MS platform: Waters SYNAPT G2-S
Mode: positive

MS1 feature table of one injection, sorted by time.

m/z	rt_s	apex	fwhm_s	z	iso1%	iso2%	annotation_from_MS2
173.079	83	6.1e4	16	1	5	19
144.066	83	1.7e4	16	-	-	-
110.060	83	6.2e3	16	-	-	-
276.144	88	8.8e4	13	1	12	-
182.067	88	4.5e4	16	-	-	-
239.100	88	2.3e4	13	-	-	-
343.063	88	1.4e4	16	-	-	-
166.050	88	1.3e4	16	-	-	-
168.063	88	1.1e4	16	-	-	-
184.060	88	7.3e3	20	-	-	-
187.058	88	6.8e3	20	-	-	-
112.076	88	4.2e3	20	-	-	-
148.040	88	4.0e3	23	-	-	-
257.113	92	2.6e4	16	-	-	-
203.082	92	2.5e4	16	1	11	-
407.116	92	1.7e4	16	1	16	-
221.092	92	1.4e4	16	-	-	-
130.065	92	6.9e3	16	-	-	-
157.077	92	5.5e3	20	-	-	-
232.064	92	5.0e3	13	-	-	-
158.061	92	4.8e3	16	-	-	-
180.088	96	2.1e5	17	-	-	-
254.111	96	3.1e4	20	-	-	-
154.050	96	1.8e4	25	-	-	-
139.051	96	1.6e4	15	-	-	-
260.149	96	9.7e3	15	-	-	-
227.125	96	9.0e3	20	1	16	-
202.070	96	7.3e3	12	-	-	-
293.074	96	7.2e3	12	-	-	-
128.071	96	6.9e3	15	-	-	-
155.055	96	5.9e3	25	-	-	-
122.026	96	5.9e3	44	-	-	-
316.096	96	5.1e3	24	-	-	-
145.050	96	5.1e3	20	-	-	-
125.024	96	4.3e3	20	-	-	-
218.139	96	4.2e3	20	-	-	-
357.104	96	3.8e3	20	-	-	-
262.165	100	1.1e5	12	-	-	-
307.123	100	1.5e4	12	-	-	-
377.141	100	8.6e3	20	-	-	-
160.076	100	5.9e3	17	-	-	-
244.062	100	3.9e3	12	-	-	-
226.069	100	3.8e3	17	-	-	-
288.144	103	6.2e4	15	-	-	-
509.103	103	5.3e4	20	-	-	-
227.103	103	2.1e4	15	-	-	-
367.149	103	1.8e4	12	-	-	-
110.035	103	1.6e4	12	-	-	-
312.129	103	1.4e4	15	-	-	-
165.066	103	1.3e4	15	-	-	-
249.085	103	1.2e4	15	-	-	-
226.119	103	1.1e4	15	-	-	-
283.140	103	9.4e3	17	-	-	-
150.056	103	9.3e3	36	-	-	-
181.050	103	6.9e3	15	-	-	-
209.092	103	6.0e3	15	-	-	-
199.108	103	5.4e3	12	-	-	-
334.112	103	4.9e3	15	-	-	-
120.081	108	3.9e5	17	-	-	-	C8H10N+
290.159	108	1.6e5	17	1	12	-
166.086	108	5.2e4	17	1	12	-
103.055	108	4.0e4	21	-	-	-
384.115	108	3.3e4	12	-	-	-	C14H18N5O8+
137.046	108	1.8e4	12	-	-	-
169.097	108	1.3e4	17	-	-	-
192.066	108	9.1e3	17	-	-	-
182.080	108	9.0e3	21	-	-	-
118.087	108	6.6e3	20	-	-	-
200.128	108	5.9e3	12	-	-	-
174.055	108	5.0e3	50	-	-	-
375.223	108	4.8e3	12	-	-	-
366.177	108	4.7e3	20	-	-	-
201.074	108	4.4e3	20	-	-	-
127.039	108	4.3e3	42	-	-	-
256.118	108	4.1e3	29	-	-	-
353.084	108	3.9e3	21	-	-	-
319.132	108	3.8e3	25	-	-	-
302.159	112	1.5e5	13	-	-	-
279.133	112	3.6e4	17	-	-	-
184.097	112	1.8e4	24	-	-	-
171.063	112	1.7e4	17	-	-	-
303.095	112	1.5e4	17	-	-	-
129.055	112	1.3e4	17	-	-	-
223.096	112	1.3e4	17	-	-	-
274.164	112	8.4e3	25	-	-	-
240.122	112	7.5e3	25	-	-	-
217.105	112	7.4e3	13	-	-	-
381.078	112	7.4e3	17	-	-	-
165.055	112	5.9e3	38	-	-	-
107.049	112	5.8e3	17	-	-	-
213.123	112	4.3e3	25	-	-	-
241.120	112	4.2e3	25	-	-	-
299.109	112	3.9e3	22	-	-	-
181.072	117	3.5e5	12	-	-	-
247.129	117	2.3e5	24	-	-	-
201.123	117	1.1e5	17	-	-	-
132.045	117	9.4e4	21	-	-	-
275.110	117	6.1e4	25	-	-	-
195.113	117	2.0e4	29	-	-	-
255.134	117	2.0e4	17	-	-	-
